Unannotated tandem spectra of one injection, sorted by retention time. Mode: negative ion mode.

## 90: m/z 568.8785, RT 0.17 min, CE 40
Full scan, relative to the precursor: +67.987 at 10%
m/e	61.988	146.966	201.072	202.079	202.977	203.053	203.087
Abundance	4	5	30	93	3	2	100

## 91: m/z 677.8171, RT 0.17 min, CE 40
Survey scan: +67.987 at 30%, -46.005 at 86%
m/e	61.988	64.948	146.966	201.071	202.079	202.978	203.087	232.940	514.003	606.578
Abundance	5	2	4	30	87	3	100	2	2	2

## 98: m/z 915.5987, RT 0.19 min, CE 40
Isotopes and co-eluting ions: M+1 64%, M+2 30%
m/e	61.989	65.046	146.965	201.072	202.059	202.079	202.979	203.052	203.087	342.805
Abundance	4	2	3	30	3	98	4	3	100	2

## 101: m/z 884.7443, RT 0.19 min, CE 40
m/e	53.945	61.989	146.966	201.072	202.079	202.979	203.087	394.282
Abundance	2	6	4	30	95	2	100	2

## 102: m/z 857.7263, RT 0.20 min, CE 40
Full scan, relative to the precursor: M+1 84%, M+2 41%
m/e	61.988	69.012	146.966	201.072	202.079	202.979	203.087	219.082	399.375	432.435
Abundance	5	2	5	29	95	3	100	3	2	2

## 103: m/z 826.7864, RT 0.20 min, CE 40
m/e	61.988	146.966	179.083	201.071	202.079	202.979	203.087	491.820
Abundance	4	5	2	34	90	4	100	2

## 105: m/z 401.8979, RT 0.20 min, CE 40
m/e	61.988	146.966	201.072	202.079	202.979	203.087	219.082	337.356
Abundance	23	15	37	97	2	100	3	2

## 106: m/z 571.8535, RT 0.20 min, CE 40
m/e	61.988	146.966	185.949	201.072	202.079	203.087	219.083	231.943	351.666	449.169
Abundance	11	12	2	32	96	100	3	2	2	2

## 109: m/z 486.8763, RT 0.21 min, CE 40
m/e	61.988	146.966	201.072	202.079	202.978	203.033	203.087	294.739
Abundance	14	13	28	85	4	2	100	2

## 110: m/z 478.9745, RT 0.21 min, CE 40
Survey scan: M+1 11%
m/e	156.967	201.072	202.058	202.079	202.978	203.087	242.987	381.348	392.977	478.968
Abundance	3	27	2	87	4	100	2	2	3	3

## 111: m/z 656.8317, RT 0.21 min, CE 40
m/e	61.988	73.875	95.003	146.966	201.072	202.079	202.978	203.087	304.148	360.653
Abundance	7	2	2	7	28	99	3	100	2	2

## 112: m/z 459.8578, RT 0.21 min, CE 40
m/e	61.989	146.966	201.071	202.079	202.978	203.087	395.441
Abundance	8	8	33	92	3	100	2

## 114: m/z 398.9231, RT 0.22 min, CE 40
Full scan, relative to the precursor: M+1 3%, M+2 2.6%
m/e	61.988	74.051	144.068	146.966	172.137	201.072	202.058	202.079	203.087	219.081
Abundance	7	2	2	5	2	34	2	100	95	3

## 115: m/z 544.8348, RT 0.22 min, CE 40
m/e	61.989	146.966	201.071	202.058	202.079	202.978	203.030	203.087	219.082	278.148
Abundance	7	8	35	2	89	3	2	100	2	2

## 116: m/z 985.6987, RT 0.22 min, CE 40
m/e	55.039	61.988	146.966	198.106	201.071	202.079	202.978	203.087	569.849	973.338
Abundance	2	4	3	2	36	89	2	100	2	2

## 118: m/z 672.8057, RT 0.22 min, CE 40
m/e	61.988	107.965	146.966	201.072	202.079	203.087
Abundance	10	3	10	34	100	98

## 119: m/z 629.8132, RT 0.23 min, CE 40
m/e	61.989	64.055	93.046	146.966	192.899	201.071	202.079	203.087
Abundance	10	3	3	14	3	36	100	98

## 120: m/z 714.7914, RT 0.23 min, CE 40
m/e	61.989	146.966	147.174	179.933	201.071	202.079	202.977	203.087	277.118	607.886
Abundance	12	12	3	3	29	96	4	100	3	3

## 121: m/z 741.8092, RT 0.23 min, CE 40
m/e	61.988	146.966	149.079	201.071	202.079	203.087	221.945	252.189	722.020
Abundance	11	10	3	34	100	95	3	3	3

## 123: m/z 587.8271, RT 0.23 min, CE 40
m/e	61.989	146.966	171.993	201.072	202.079	202.978	203.087	438.482
Abundance	11	9	3	35	96	4	100	3

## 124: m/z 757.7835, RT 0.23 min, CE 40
m/e	61.989	73.970	124.944	146.967	201.072	202.079	203.052	203.087	551.279
Abundance	13	3	3	10	43	100	4	99	3

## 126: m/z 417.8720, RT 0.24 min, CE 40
m/e	61.988	146.966	201.072	202.079	203.087	393.819
Abundance	8	5	33	100	93	3

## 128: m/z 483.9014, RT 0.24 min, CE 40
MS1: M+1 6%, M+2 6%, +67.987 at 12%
m/e	61.989	82.060	86.087	146.967	201.072	202.079	203.087	374.935
Abundance	9	3	3	5	28	97	100	3

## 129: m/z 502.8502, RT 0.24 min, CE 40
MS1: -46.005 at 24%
m/e	61.988	87.057	146.966	181.877	201.071	202.079	203.052	203.087	393.720	452.085
Abundance	11	3	8	3	33	100	3	92	4	3

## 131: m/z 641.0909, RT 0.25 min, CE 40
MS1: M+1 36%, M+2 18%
m/e	61.989	134.163	146.967	201.072	202.079	203.087	448.744
Abundance	8	3	5	34	93	100	3

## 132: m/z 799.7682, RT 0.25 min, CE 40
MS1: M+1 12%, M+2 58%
m/e	54.960	61.989	146.837	146.966	175.993	201.072	202.079	203.087	205.241	413.068
Abundance	3	10	3	4	3	28	93	100	3	4

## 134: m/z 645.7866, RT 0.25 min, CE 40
m/e	61.988	146.966	201.072	202.079	203.087	623.567
Abundance	8	8	33	93	100	3

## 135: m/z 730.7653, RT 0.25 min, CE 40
m/e	61.988	68.970	146.966	201.072	202.079	203.087	203.189	219.083	256.776	521.614
Abundance	7	3	10	33	100	96	4	4	3	3

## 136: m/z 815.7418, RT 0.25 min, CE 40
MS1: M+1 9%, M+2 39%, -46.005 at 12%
m/e	61.988	146.966	201.071	202.079	203.051	203.087	291.060	437.534	666.894	668.541
Abundance	8	10	32	95	4	100	3	3	3	4

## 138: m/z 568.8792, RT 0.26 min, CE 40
m/e	61.988	85.925	201.072	202.056	202.079	203.087
Abundance	10	3	31	2	100	99

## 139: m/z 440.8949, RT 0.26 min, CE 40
m/e	59.014	176.931	194.941	201.071	202.079	203.087	276.890	358.894
Abundance	3	4	4	32	93	100	7	3

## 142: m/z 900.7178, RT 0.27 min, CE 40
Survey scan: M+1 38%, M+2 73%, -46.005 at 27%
m/e	61.989	146.966	172.034	196.093	201.071	202.079	203.087	252.111	387.911	722.544
Abundance	6	9	3	3	33	94	100	3	3	4

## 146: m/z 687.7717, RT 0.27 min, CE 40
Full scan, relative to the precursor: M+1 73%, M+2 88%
m/e	61.988	124.995	146.966	201.072	202.079	202.976	203.087	443.038	638.409	672.615
Abundance	7	3	9	34	89	3	100	3	3	3

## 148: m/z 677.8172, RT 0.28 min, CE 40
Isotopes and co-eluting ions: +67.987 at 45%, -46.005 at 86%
m/e	53.011	61.989	95.994	146.966	151.944	201.072	202.079	203.087	448.877
Abundance	2	5	3	4	2	27	96	100	4

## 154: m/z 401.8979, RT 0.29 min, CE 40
m/e	54.910	58.889	61.988	120.951	146.966	201.071	202.056	202.079	203.087	231.945
Abundance	3	2	33	3	20	29	3	100	94	3

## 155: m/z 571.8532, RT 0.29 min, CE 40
m/e	61.988	146.966	201.072	202.079	202.103	203.051	203.087	231.945	564.626	567.306
Abundance	15	23	32	93	4	3	100	3	3	3

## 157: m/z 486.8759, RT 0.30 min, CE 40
m/e	61.988	139.959	146.966	201.071	202.079	203.087	271.040	397.296	448.143
Abundance	20	3	21	29	100	91	3	3	3

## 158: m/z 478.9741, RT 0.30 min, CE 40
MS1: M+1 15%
m/e	61.988	105.913	171.788	198.044	201.072	202.079	203.087	242.987	319.978	392.977
Abundance	4	3	3	2	36	98	100	3	3	3

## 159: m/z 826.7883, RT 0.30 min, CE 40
m/e	61.988	146.966	201.071	202.079	202.977	203.087	500.419	716.623
Abundance	12	7	41	100	3	97	3	3

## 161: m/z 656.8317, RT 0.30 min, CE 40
m/e	51.974	61.988	96.109	146.966	201.071	202.079	203.087	247.163	266.982	387.903
Abundance	3	12	3	12	29	90	100	3	3	3

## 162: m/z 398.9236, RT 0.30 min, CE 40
m/e	61.988	100.084	146.966	201.072	202.079	203.087	270.223	389.158
Abundance	12	3	9	31	100	97	3	4

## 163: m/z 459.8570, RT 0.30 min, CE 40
m/e	61.988	146.966	201.071	202.079	203.087	404.104	444.948
Abundance	15	10	31	100	91	3	3

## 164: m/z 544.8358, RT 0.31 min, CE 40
m/e	56.027	61.988	146.966	201.072	202.058	202.079	202.978	203.087	252.019	322.007
Abundance	2	10	9	27	2	92	4	100	3	3

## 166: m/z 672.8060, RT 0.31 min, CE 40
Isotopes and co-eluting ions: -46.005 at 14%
m/e	61.988	146.966	182.021	201.072	202.079	203.087	242.287
Abundance	11	8	4	26	96	100	3

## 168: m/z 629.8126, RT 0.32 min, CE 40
m/e	61.985	61.989	66.006	146.966	201.072	202.079	203.087	576.952
Abundance	3	11	3	11	34	94	100	3

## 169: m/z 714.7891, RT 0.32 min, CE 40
m/e	61.989	72.959	146.966	201.072	202.058	202.079	203.087
Abundance	8	3	9	29	2	100	94

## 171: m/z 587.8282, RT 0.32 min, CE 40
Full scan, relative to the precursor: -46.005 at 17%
m/e	61.989	62.924	91.115	146.966	201.072	202.079	202.978	203.087	428.324	565.245
Abundance	6	3	3	12	30	100	3	84	3	3

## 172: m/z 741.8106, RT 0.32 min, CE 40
m/e	61.988	99.971	129.999	146.966	201.072	202.079	203.087	258.263
Abundance	7	4	3	8	29	94	100	3

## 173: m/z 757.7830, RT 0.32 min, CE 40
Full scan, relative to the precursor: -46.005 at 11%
m/e	61.988	112.030	134.949	146.966	201.071	202.058	202.079	203.087	257.270	634.653
Abundance	6	3	3	8	39	3	100	100	3	3

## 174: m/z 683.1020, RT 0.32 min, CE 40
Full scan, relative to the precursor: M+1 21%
m/e	51.039	61.989	93.881	146.966	160.977	201.072	202.079	202.978	203.087
Abundance	3	3	3	4	3	36	100	3	100

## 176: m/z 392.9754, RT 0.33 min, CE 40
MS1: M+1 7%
m/e	61.988	146.966	201.071	201.777	202.079	203.087	311.167	392.976
Abundance	9	4	34	3	100	97	4	4

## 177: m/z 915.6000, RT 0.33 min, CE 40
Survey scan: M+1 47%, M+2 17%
m/e	59.014	61.989	65.919	201.072	202.058	202.079	202.978	203.087	277.183
Abundance	8	6	3	33	2	100	3	96	4

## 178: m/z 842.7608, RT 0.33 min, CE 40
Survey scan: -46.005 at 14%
m/e	61.989	146.966	201.072	202.079	203.054	203.061	203.087	219.081	570.090	587.974
Abundance	8	5	29	100	4	4	100	3	4	3

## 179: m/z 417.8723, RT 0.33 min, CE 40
m/e	61.988	146.966	154.873	201.072	202.079	203.087
Abundance	7	6	3	27	95	100

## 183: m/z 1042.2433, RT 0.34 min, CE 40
m/e	61.988	132.085	146.966	190.006	201.071	202.079	203.087	213.225	274.229	405.392
Abundance	6	3	5	3	29	96	100	3	3	3

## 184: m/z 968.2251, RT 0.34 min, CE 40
m/e	60.978	61.893	61.988	201.072	202.079	203.087	350.003	352.055	606.952
Abundance	3	2	8	28	97	100	3	3	3

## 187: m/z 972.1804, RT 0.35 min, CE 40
m/e	61.988	201.072	202.079	203.051	203.087
Abundance	25	35	100	3	96

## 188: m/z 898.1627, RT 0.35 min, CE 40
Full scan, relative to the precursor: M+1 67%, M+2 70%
m/e	61.988	146.966	201.071	202.056	202.079	203.052	203.087	560.448	561.820
Abundance	25	8	30	6	89	3	100	4	3

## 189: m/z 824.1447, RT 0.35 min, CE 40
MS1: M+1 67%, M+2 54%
m/e	61.988	201.072	202.079	202.978	203.087	222.913	268.773	396.082	780.379	783.854
Abundance	23	29	93	4	100	4	3	3	4	4

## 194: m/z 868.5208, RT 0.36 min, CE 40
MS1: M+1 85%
m/e	59.014	61.988	201.072	202.079	203.087	281.250	283.264	303.232	305.251	794.571
Abundance	10	18	27	88	100	6	11	16	4	6

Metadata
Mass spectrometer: Thermo Orbitrap Exploris 120
Preparation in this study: 25 mg colon homogenized in 80% methanol, extracted at -20°C, dried, reconstituted; HILIC (Atlantis BEH Z-HILIC) LC-MS on Orbitrap Exploris 120, negative ESI, m/z 70-1050; pooled QC.
Method: QC scan range m/z 390-1050
Run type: pooled QC
This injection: chromatography: HILIC; Atlantis Premier BEH Z-HILIC Column (2.1 × 100 mm, 1.7 μm); material: Colon
Study: Untargeted metabolomics of the colon tissues from TIGARf/f mice and TIGARf/fVil1-Cre mice
Repository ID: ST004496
